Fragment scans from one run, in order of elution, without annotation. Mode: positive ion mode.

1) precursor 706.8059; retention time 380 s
312.003: 33
374.062: 37
375.063: 37
380.324: 71
381.310: 41
390.010: 33
398.269: 437
399.300: 144
560.274: 1000
560.665: 33
561.287: 304
576.938: 33
632.304: 33
642.107: 46
663.268: 42
670.975: 57
689.195: 66
689.873: 34

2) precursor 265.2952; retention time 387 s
135.029: 16
139.021: 82
159.091: 15
163.043: 12
175.051: 46
177.045: 70
191.028: 43
203.023: 1000
204.072: 115
219.041: 47
221.057: 10
245.054: 11
247.007: 987
248.020: 101

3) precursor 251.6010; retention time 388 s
110.971: 69
128.960: 54
139.011: 620
168.016: 62
173.006: 118
173.999: 142
177.168: 69
189.019: 105
201.036: 48
205.058: 635
206.015: 50
207.100: 79
209.072: 77
218.115: 57
232.207: 69
233.041: 1000
233.915: 53
235.022: 49

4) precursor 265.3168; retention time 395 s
116.928: 36
135.036: 29
138.925: 55
148.972: 35
165.994: 235
167.953: 68
170.928: 46
175.029: 58
177.047: 55
203.011: 1000
204.056: 93
207.017: 40
218.975: 52
236.079: 43
237.109: 50
247.010: 667
247.969: 129
251.108: 65

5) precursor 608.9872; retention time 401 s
316.030: 1000
317.011: 182
324.073: 178
339.999: 209
343.005: 266
479.135: 230
480.029: 188
545.123: 244
549.125: 229
571.090: 282
572.059: 768
572.998: 241
574.131: 206
575.109: 242
589.113: 803
590.033: 568
590.975: 176
592.173: 398

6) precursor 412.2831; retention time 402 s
162.057: 172
190.010: 525
267.023: 208
283.157: 658
285.083: 154
288.981: 217
351.017: 207
351.998: 146
369.272: 142
375.082: 173
376.019: 141
378.999: 163
382.187: 149
392.124: 420
393.151: 1000
394.101: 587
395.049: 244
395.246: 230

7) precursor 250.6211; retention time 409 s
111.133: 147
137.985: 190
138.970: 108
140.982: 1000
147.047: 120
150.031: 475
173.033: 155
175.075: 180
177.082: 105
189.102: 117
194.987: 149
204.945: 286
205.139: 96
207.036: 198
209.017: 918
219.028: 618
232.028: 154
233.036: 860

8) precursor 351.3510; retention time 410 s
125.009: 66
180.865: 67
210.990: 126
222.989: 149
255.178: 79
265.146: 67
274.968: 74
289.805: 98
291.197: 72
306.091: 125
307.045: 89
312.960: 67
316.060: 80
319.137: 94
332.057: 397
333.124: 1000
334.047: 168
335.086: 168

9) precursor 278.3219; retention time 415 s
149.996: 178
154.018: 177
157.019: 238
159.035: 243
174.969: 229
176.037: 258
177.053: 283
187.019: 184
200.066: 321
201.008: 235
204.065: 305
205.064: 808
217.989: 328
228.012: 583
229.037: 438
246.011: 816
247.008: 1000
260.054: 225

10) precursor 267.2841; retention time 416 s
138.984: 109
145.058: 55
146.998: 68
161.059: 149
162.030: 52
167.050: 76
173.018: 80
174.960: 53
191.015: 119
205.057: 222
206.018: 246
206.989: 276
233.037: 739
234.091: 94
235.003: 1000
235.987: 111
249.070: 68
250.016: 285

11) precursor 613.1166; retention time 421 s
180.012: 87
250.026: 165
268.035: 234
269.143: 53
280.050: 216
298.018: 69
310.069: 197
328.093: 1000
329.090: 191
459.006: 29
495.073: 24
496.013: 24
560.086: 28
577.154: 124
578.134: 50
593.225: 22
595.205: 266
596.179: 109

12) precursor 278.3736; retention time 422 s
147.092: 163
149.059: 223
157.008: 152
163.122: 178
175.015: 182
177.005: 192
187.058: 162
189.039: 187
204.017: 152
217.102: 145
229.062: 148
234.001: 133
235.102: 139
241.157: 380
246.041: 514
247.009: 441
259.128: 1000
260.037: 223

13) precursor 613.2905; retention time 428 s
268.079: 172
280.086: 140
281.034: 111
310.113: 204
328.130: 1000
329.047: 189
350.113: 108
459.115: 437
476.931: 173
477.179: 99
495.133: 283
496.071: 137
496.954: 109
566.095: 100
577.095: 194
594.162: 161
595.156: 421
596.109: 201

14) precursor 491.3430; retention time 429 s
219.150: 18
277.209: 11
329.127: 41
330.152: 11
347.147: 1000
348.111: 192
365.127: 212
366.157: 24
473.176: 58

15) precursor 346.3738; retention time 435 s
141.056: 56
142.068: 16
156.017: 89
157.010: 18
158.050: 141
159.083: 27
174.021: 15
183.958: 49
184.979: 114
202.018: 759
202.989: 636
204.010: 103
229.828: 21
312.106: 14
327.990: 14
328.312: 40
329.065: 1000
330.038: 257

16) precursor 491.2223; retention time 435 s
291.072: 41
329.044: 51
344.962: 45
347.127: 1000
348.128: 197
363.024: 55
365.148: 175
430.903: 68
432.017: 41
454.145: 74
455.154: 61
456.127: 43
472.141: 179
472.795: 52
473.132: 113
473.331: 46
474.146: 111
475.190: 250

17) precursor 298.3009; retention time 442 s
148.087: 16
153.036: 29
180.007: 494
181.004: 50
182.036: 32
252.151: 14
262.086: 13
278.853: 15
280.027: 1000
281.028: 130

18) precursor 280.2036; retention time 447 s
119.971: 25
147.022: 16
147.983: 37
150.009: 31
153.012: 101
153.988: 43
179.999: 1000
180.968: 107
181.999: 137
184.024: 17
189.042: 13
220.138: 15
230.056: 18
230.971: 14
247.995: 29
248.976: 18
252.047: 32
262.026: 24

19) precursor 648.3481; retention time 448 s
211.847: 31
307.922: 38
310.881: 67
311.916: 39
319.947: 66
331.883: 53
332.914: 39
333.855: 41
334.927: 255
349.921: 33
361.884: 72
362.906: 104
364.925: 183
391.920: 1000
392.904: 307
393.913: 58
452.281: 33
461.068: 46

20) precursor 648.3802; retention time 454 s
310.885: 46
311.914: 67
333.942: 110
334.936: 224
335.923: 37
360.925: 60
361.869: 89
362.879: 59
364.939: 132
365.895: 45
389.960: 49
391.900: 1000
392.904: 358
393.826: 39
488.996: 78
519.941: 74
520.969: 50
617.057: 40

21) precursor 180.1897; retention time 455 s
119.951: 953
120.146: 135
122.928: 163
138.990: 287
147.876: 597
148.959: 230
149.125: 23
150.043: 104
152.084: 98
153.006: 1000
164.991: 69

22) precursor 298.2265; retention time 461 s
148.033: 21
152.974: 29
180.015: 479
181.011: 70
182.023: 29
252.051: 20
280.007: 1000
280.963: 134

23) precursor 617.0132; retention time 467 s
290.009: 103
291.061: 17
320.051: 1000
321.114: 132
368.773: 11
466.132: 37
466.568: 30
489.956: 16
490.984: 16
571.236: 13
599.177: 17
600.054: 13

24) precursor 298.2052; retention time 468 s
147.988: 22
153.019: 21
180.016: 554
181.002: 47
182.043: 29
252.086: 16
262.078: 12
278.142: 17
279.335: 111
280.032: 1000
280.783: 43
281.035: 57

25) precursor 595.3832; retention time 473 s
180.013: 122
250.056: 248
280.029: 296
298.091: 234
310.092: 917
311.068: 157
328.095: 520
329.094: 66
403.106: 177
459.097: 102
477.122: 176
541.250: 90
542.167: 61
559.113: 187
576.242: 81
577.174: 1000
578.185: 251
579.122: 87

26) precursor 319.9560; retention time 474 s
159.966: 26
160.966: 35
161.940: 230
162.965: 14
187.945: 11
189.976: 565
191.039: 42
244.088: 15
259.102: 28
262.084: 14
272.020: 173
273.024: 39
287.024: 37
288.988: 53
290.042: 1000
291.041: 93

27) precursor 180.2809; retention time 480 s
119.976: 1000
148.007: 214
150.053: 602
153.086: 351
154.116: 469
160.897: 297
165.865: 348

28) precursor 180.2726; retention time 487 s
120.037: 855
123.097: 564
138.902: 876
147.934: 720
150.016: 47
152.963: 1000
155.861: 69
161.959: 416
168.181: 381

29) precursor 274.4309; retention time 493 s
102.034: 180
106.084: 121
212.215: 24
230.138: 58
230.960: 12
256.204: 1000
257.173: 42

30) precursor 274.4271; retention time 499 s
102.092: 184
103.044: 20
104.084: 32
106.087: 119
147.148: 13
177.975: 25
197.062: 16
212.156: 290
213.247: 18
218.959: 22
230.076: 31
231.198: 17
238.209: 12
241.053: 12
244.959: 13
254.055: 24
256.181: 1000
257.245: 86

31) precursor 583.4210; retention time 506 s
249.048: 25
268.088: 24
280.063: 23
298.072: 1000
299.111: 134
316.113: 43
404.164: 23
411.999: 39
429.148: 25
449.054: 26
464.361: 21
465.109: 70
547.161: 121
548.238: 35
564.015: 33
564.701: 38
565.170: 184
566.016: 35

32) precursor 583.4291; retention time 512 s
250.134: 25
268.084: 25
280.127: 43
298.088: 1000
299.079: 155
316.008: 67
429.086: 31
447.080: 53
457.013: 65
464.164: 25
465.083: 101
466.101: 29
535.870: 25
547.191: 89
551.992: 30
564.099: 36
565.156: 262
566.193: 54

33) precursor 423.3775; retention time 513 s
227.021: 199
263.078: 74
265.111: 141
279.081: 78
281.162: 100
295.086: 68
323.250: 113
335.128: 139
353.160: 135
363.106: 116
377.202: 106
387.199: 114
388.268: 105
393.162: 84
404.185: 183
405.192: 1000
406.189: 283
407.176: 69

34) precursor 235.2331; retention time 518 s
131.037: 201
144.069: 109
147.073: 318
151.078: 148
157.077: 414
159.073: 1000
161.032: 133
165.053: 108
175.047: 556
176.080: 279
179.107: 116
185.030: 432
189.077: 801
191.075: 710
193.087: 178
203.024: 606
207.069: 224
217.046: 155

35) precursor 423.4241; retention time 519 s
235.160: 134
237.048: 99
251.185: 112
267.077: 122
281.086: 128
283.052: 103
325.113: 123
327.136: 101
335.046: 179
341.141: 210
353.127: 662
365.144: 121
377.165: 133
387.193: 224
388.152: 145
404.165: 292
405.167: 1000
406.200: 286

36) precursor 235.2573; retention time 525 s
119.052: 162
131.053: 167
138.980: 165
147.087: 279
151.032: 188
157.001: 347
159.054: 1000
161.037: 135
175.056: 564
176.044: 352
179.097: 193
185.046: 401
189.051: 686
191.050: 559
193.034: 328
203.003: 625
207.021: 311
217.045: 240

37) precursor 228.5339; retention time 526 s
121.146: 198
172.991: 175
184.896: 92
200.960: 1000
208.991: 65
209.178: 780
216.866: 510

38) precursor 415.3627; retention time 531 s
114.940: 23
116.045: 17
117.012: 35
119.044: 1000
120.128: 103
126.988: 60
133.049: 145
134.016: 37
150.945: 38
246.990: 72
259.035: 32
260.034: 35
276.929: 63
278.937: 58
294.989: 258
295.993: 35
396.227: 44
397.143: 101

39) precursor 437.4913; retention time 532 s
262.053: 105
265.084: 136
266.197: 114
281.131: 113
284.095: 112
303.022: 1000
304.116: 102
323.141: 113
363.117: 123
375.198: 106
390.148: 112
391.175: 116
397.741: 109
403.280: 181
407.000: 121
419.119: 193
420.167: 161
421.195: 273

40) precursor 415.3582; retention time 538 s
114.944: 34
119.059: 1000
120.029: 76
126.969: 60
132.970: 269
151.099: 37
246.932: 76
277.048: 152
279.049: 39
295.031: 404
296.009: 74
350.209: 25
356.144: 33
395.916: 32
396.220: 26
397.046: 130
397.208: 35
398.227: 70

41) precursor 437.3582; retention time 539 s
265.085: 120
283.087: 244
291.072: 139
295.057: 129
303.061: 1000
303.980: 121
311.069: 178
321.170: 146
350.982: 167
363.158: 179
396.993: 314
402.320: 110
403.111: 132
407.149: 146
418.230: 272
419.217: 793
420.211: 258
421.191: 445

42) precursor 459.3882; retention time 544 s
189.042: 41
207.040: 99
208.063: 23
233.112: 16
265.068: 19
283.067: 30
299.104: 42
301.073: 26
325.174: 42
329.057: 18
423.250: 256
424.234: 74
425.212: 19
439.220: 26
440.309: 29
441.250: 1000
442.212: 290
443.238: 26

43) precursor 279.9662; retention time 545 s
109.057: 26
119.996: 34
121.031: 39
123.072: 51
127.114: 62
135.072: 49
147.973: 61
150.062: 44
152.971: 160
153.969: 34
179.986: 1000
180.985: 40
182.031: 127
243.112: 87
248.980: 24
252.046: 69
261.149: 94
262.262: 23

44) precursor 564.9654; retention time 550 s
285.018: 139
311.067: 41
329.097: 44
385.108: 74
403.119: 140
411.142: 61
419.127: 35
429.131: 346
430.087: 70
447.102: 272
448.060: 42
528.744: 37
529.126: 133
530.021: 40
546.413: 89
547.141: 1000
548.059: 135
548.250: 35

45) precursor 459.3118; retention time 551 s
189.076: 57
207.055: 131
283.104: 71
285.228: 36
299.134: 38
305.198: 46
311.125: 34
346.081: 45
383.218: 45
405.253: 35
423.207: 339
424.255: 95
425.248: 201
439.222: 101
440.189: 78
441.217: 1000
442.220: 273
443.248: 301

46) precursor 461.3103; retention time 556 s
188.984: 44
207.053: 106
215.091: 22
247.047: 33
269.014: 16
283.138: 49
285.109: 70
286.110: 23
299.099: 51
303.175: 25
383.383: 24
384.168: 23
407.165: 26
425.256: 224
426.229: 135
442.208: 32
443.241: 1000
444.266: 223

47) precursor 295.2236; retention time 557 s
119.105: 54
123.037: 36
149.053: 63
150.983: 41
157.033: 178
159.058: 46
161.088: 95
175.076: 84
179.107: 41
192.997: 38
207.054: 53
231.161: 68
241.102: 110
249.192: 39
259.160: 249
275.068: 86
277.138: 1000
278.135: 64

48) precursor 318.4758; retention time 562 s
111.063: 16
121.020: 16
198.117: 10
238.191: 16
252.222: 21
253.208: 13
264.241: 61
265.222: 78
270.222: 40
271.241: 18
282.243: 529
283.242: 125
300.206: 1000
301.201: 229
302.194: 19

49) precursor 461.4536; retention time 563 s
207.017: 84
283.026: 48
285.110: 46
300.104: 40
301.122: 52
303.130: 47
319.189: 41
323.073: 47
333.182: 43
402.889: 47
407.201: 72
424.213: 112
425.235: 282
426.231: 111
442.233: 308
443.238: 1000
444.290: 546
445.271: 94

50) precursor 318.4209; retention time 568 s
123.159: 17
135.056: 19
172.959: 10
206.943: 10
252.204: 32
253.239: 27
256.205: 13
264.212: 38
265.256: 66
270.259: 62
271.111: 26
282.228: 561
283.226: 149
290.000: 19
299.112: 16
300.218: 1000
301.221: 189

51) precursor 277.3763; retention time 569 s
121.100: 203
123.099: 220
133.067: 162
135.089: 273
147.092: 153
149.098: 273
163.116: 213
175.055: 148
177.081: 149
189.095: 170
193.070: 147
207.034: 325
217.127: 380
231.066: 176
241.101: 856
242.154: 145
259.112: 1000
260.177: 217

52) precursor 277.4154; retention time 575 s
119.128: 186
121.050: 214
133.078: 173
135.090: 284
147.077: 281
149.065: 266
159.080: 164
161.065: 159
163.082: 226
171.046: 394
175.111: 255
189.111: 243
193.073: 161
207.085: 538
217.090: 515
221.096: 312
241.143: 961
259.154: 1000

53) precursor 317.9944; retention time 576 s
106.096: 45
134.959: 18
137.183: 12
187.130: 30
215.930: 16
252.196: 30
263.147: 15
264.202: 28
265.141: 25
265.328: 16
270.281: 50
282.235: 601
297.918: 21
298.177: 48
298.974: 34
299.171: 20
300.211: 1000
301.185: 27

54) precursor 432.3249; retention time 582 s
161.932: 61
176.049: 308
272.044: 41
272.958: 94
288.044: 175
289.100: 48
290.065: 97
307.184: 79
318.030: 240
319.051: 47
396.255: 88
400.141: 63
401.084: 271
402.169: 1000
403.090: 137
413.151: 124
414.186: 250
415.010: 60

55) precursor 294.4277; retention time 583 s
105.075: 54
116.978: 77
120.962: 51
147.027: 64
147.940: 50
175.108: 79
179.080: 47
192.053: 78
218.988: 110
233.167: 154
239.212: 71
239.916: 48
252.177: 68
256.958: 68
259.109: 48
275.125: 1000
276.225: 216
277.205: 181

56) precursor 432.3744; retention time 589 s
156.065: 13
159.939: 17
161.973: 63
174.028: 17
176.034: 14
189.928: 19
272.064: 43
273.013: 19
288.063: 112
290.056: 33
317.998: 75
318.164: 30
319.107: 22
401.099: 34
402.140: 1000
403.169: 230
404.135: 41
414.179: 25

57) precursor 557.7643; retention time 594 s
201.113: 134
253.067: 208
325.137: 126
333.291: 139
357.160: 155
401.192: 187
405.038: 123
409.236: 209
410.235: 124
415.406: 125
419.333: 260
423.248: 166
424.254: 154
437.274: 255
521.358: 880
522.353: 218
539.313: 1000
540.280: 324

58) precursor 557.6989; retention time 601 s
177.020: 256
279.102: 180
290.231: 172
309.173: 166
328.007: 173
369.182: 158
415.168: 273
416.143: 1000
417.155: 171
437.334: 186
496.252: 242
521.405: 289
522.413: 255
523.257: 160
538.249: 284
539.290: 364
540.224: 562
541.317: 195

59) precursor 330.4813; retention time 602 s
129.022: 151
201.928: 87
224.960: 121
245.016: 85
246.053: 352
253.176: 108
256.142: 88
276.022: 116
282.268: 94
283.304: 65
289.335: 59
294.212: 778
297.171: 100
310.141: 63
311.128: 104
312.200: 1000
313.265: 770
313.990: 67

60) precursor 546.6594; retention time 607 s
198.123: 160
199.110: 13
206.042: 15
216.129: 34
254.079: 16
255.243: 12
272.120: 101
273.159: 25
282.233: 47
290.127: 1000
291.125: 181
292.145: 40
300.234: 38
510.332: 77
511.344: 21
528.330: 307
529.349: 107
530.389: 19

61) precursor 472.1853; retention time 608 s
198.097: 40
214.099: 24
215.186: 26
216.092: 280
217.051: 45
236.078: 111
300.223: 23
411.055: 25
434.326: 26
435.304: 78
436.352: 20
437.201: 34
452.312: 144
453.268: 126
453.546: 36
454.297: 1000
455.304: 420
456.334: 45

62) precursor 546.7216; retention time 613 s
198.126: 156
272.067: 132
290.115: 1000
291.175: 172
318.273: 68
413.183: 87
429.072: 86
471.076: 87
510.329: 98
511.218: 97
513.194: 107
515.168: 72
527.305: 122
528.272: 304
528.515: 80
529.007: 113
529.268: 100
530.041: 87

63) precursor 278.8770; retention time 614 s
107.117: 308
109.091: 323
123.091: 316
135.085: 497
147.146: 465
149.097: 980
161.073: 504
163.077: 469
173.068: 320
174.995: 366
187.089: 351
203.097: 323
221.123: 556
231.130: 572
241.158: 774
243.195: 441
259.090: 1000
261.098: 390

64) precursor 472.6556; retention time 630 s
170.140: 24
180.023: 18
189.053: 13
198.088: 211
199.086: 16
200.089: 14
216.096: 1000
217.145: 94
218.025: 20
265.133: 13
282.274: 43
300.288: 94
301.250: 22
406.333: 16
436.323: 61
454.319: 465
455.318: 138
456.342: 35

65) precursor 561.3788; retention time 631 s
293.177: 144
307.220: 149
319.242: 136
413.311: 185
417.375: 167
419.329: 192
429.173: 163
431.388: 584
432.351: 175
433.362: 278
435.315: 198
445.398: 324
449.292: 251
507.386: 146
525.420: 811
526.419: 410
543.387: 1000
544.400: 231

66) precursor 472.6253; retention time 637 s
198.079: 240
216.110: 1000
217.093: 121
265.138: 45
282.272: 67
300.208: 120
383.286: 42
394.097: 94
425.315: 85
426.334: 90
435.291: 204
436.291: 172
437.309: 99
442.284: 47
453.218: 396
454.278: 694
455.306: 318
456.245: 215

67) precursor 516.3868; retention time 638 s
187.104: 153
228.091: 214
229.119: 39
260.149: 281
282.283: 95
300.236: 120
308.289: 59
310.273: 65
326.282: 237
327.320: 47
344.292: 146
345.281: 41
466.354: 97
467.384: 45
484.353: 1000
485.326: 354
498.341: 309
499.286: 52

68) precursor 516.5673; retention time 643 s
187.061: 83
228.082: 234
229.116: 68
260.149: 345
282.185: 106
300.200: 72
308.383: 73
309.250: 66
310.321: 133
326.254: 151
344.271: 243
403.773: 64
466.293: 158
484.381: 1000
485.298: 298
497.211: 95
498.309: 336
499.294: 168

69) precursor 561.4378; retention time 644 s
176.966: 480
280.202: 427
386.273: 401
409.232: 393
411.113: 432
427.072: 456
429.153: 1000
515.151: 448
517.183: 531
527.107: 524
529.210: 448
530.250: 609
541.421: 630
542.125: 599
542.336: 503
543.265: 786
544.121: 480
545.294: 401

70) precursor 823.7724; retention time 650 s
369.096: 163
423.108: 346
424.128: 100
441.145: 110
477.166: 234
551.138: 89
569.151: 503
570.145: 100
623.190: 1000
624.196: 291
677.269: 473
678.244: 126
695.264: 246
696.258: 88
751.264: 490
752.293: 203
769.269: 757
770.234: 230

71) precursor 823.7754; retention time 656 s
369.092: 192
423.164: 342
477.221: 345
569.117: 527
570.136: 234
623.190: 1000
624.126: 173
650.054: 165
677.206: 385
678.307: 239
695.197: 265
751.313: 481
753.316: 195
769.267: 913
770.324: 238
803.373: 211
804.383: 194
805.365: 185

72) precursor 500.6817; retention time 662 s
236.052: 101
237.118: 10
482.364: 1000
483.319: 378
484.334: 56
485.274: 22

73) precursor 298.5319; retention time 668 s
113.116: 82
126.851: 177
179.990: 469
261.116: 109
270.273: 562
271.178: 78
273.974: 97
279.936: 1000
280.866: 410
282.177: 34

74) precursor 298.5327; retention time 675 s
137.051: 14
147.956: 64
150.178: 22
152.928: 40
179.984: 960
180.921: 46
196.990: 23
198.928: 19
227.865: 45
233.147: 43
245.053: 22
247.178: 37
263.112: 81
270.200: 60
279.184: 154
280.046: 1000
280.840: 50
281.057: 306

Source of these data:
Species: Fungi
MS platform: amaZon X
Preparation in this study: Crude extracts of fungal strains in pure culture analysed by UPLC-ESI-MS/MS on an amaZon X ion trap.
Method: UPLC-ESI-MS/MS, amaZon X
Material: crude extract of pure fungal culture
Setting: root endosphere isolate
Project: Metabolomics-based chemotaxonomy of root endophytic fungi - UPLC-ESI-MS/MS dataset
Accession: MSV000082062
